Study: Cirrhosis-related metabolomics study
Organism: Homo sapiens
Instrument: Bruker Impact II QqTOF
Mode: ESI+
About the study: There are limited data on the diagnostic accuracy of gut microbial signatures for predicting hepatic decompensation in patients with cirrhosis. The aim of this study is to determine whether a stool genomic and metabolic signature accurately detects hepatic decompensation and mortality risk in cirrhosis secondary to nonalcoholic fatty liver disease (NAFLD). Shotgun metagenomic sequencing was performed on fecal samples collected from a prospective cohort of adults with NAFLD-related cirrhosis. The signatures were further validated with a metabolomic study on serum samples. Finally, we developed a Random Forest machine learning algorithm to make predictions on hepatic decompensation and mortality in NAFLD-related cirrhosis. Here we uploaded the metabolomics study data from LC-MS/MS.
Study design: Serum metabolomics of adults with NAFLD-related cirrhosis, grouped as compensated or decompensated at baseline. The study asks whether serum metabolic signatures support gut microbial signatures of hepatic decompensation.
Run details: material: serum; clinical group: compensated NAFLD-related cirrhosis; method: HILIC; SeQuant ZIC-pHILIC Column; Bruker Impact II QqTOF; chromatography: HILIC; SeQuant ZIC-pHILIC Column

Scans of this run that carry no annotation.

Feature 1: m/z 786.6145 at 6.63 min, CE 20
184.0742 : 100.0
185.0771 : 8.5
783.5698 : 18.1
784.5876 : 67.0

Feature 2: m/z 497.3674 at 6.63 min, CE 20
86.0966 : 3.9
104.1073 : 69.3
105.1109 : 4.4
184.0742 : 100.0
185.0779 : 5.2
258.1105 : 2.0
478.3321 : 6.5
479.3369 : 2.0

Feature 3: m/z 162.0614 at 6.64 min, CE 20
82.0654 : 30.1
100.0767 : 100.0

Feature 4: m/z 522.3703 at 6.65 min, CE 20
86.0968 : 4.1
104.1074 : 80.3
105.1109 : 4.2
184.0742 : 100.0
185.0777 : 5.8
258.1100 : 2.2
502.3314 : 3.1
504.3458 : 2.8
506.3646 : 2.1
520.3422 : 61.5

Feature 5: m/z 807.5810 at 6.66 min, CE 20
184.0744 : 100.0
496.3418 : 17.3
807.5761 : 47.5

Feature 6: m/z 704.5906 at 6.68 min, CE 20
184.0738 : 100.0
185.0769 : 5.8
701.5549 : 2.4
702.5606 : 5.0

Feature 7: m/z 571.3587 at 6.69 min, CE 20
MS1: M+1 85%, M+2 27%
104.1071 : 65.1
184.0738 : 80.4
565.3549 : 90.8
565.8566 : 39.5
568.3462 : 48.8
569.3409 : 100.0
571.3604 : 43.3

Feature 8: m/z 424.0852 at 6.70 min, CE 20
302.0215 : 95.1
424.0813 : 100.0

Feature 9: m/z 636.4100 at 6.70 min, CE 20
628.3961 : 100.0

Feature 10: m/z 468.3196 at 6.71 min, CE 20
104.1077 : 77.3
184.0738 : 100.0

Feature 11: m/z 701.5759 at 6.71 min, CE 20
184.0740 : 100.0
185.0772 : 5.1
683.9362 : 2.2

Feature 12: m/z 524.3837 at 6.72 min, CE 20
86.0963 : 4.4
104.1073 : 82.8
105.1109 : 4.6
184.0740 : 96.9
185.0772 : 7.3
504.3452 : 5.1
506.3569 : 3.3
521.3461 : 4.4
522.3574 : 100.0
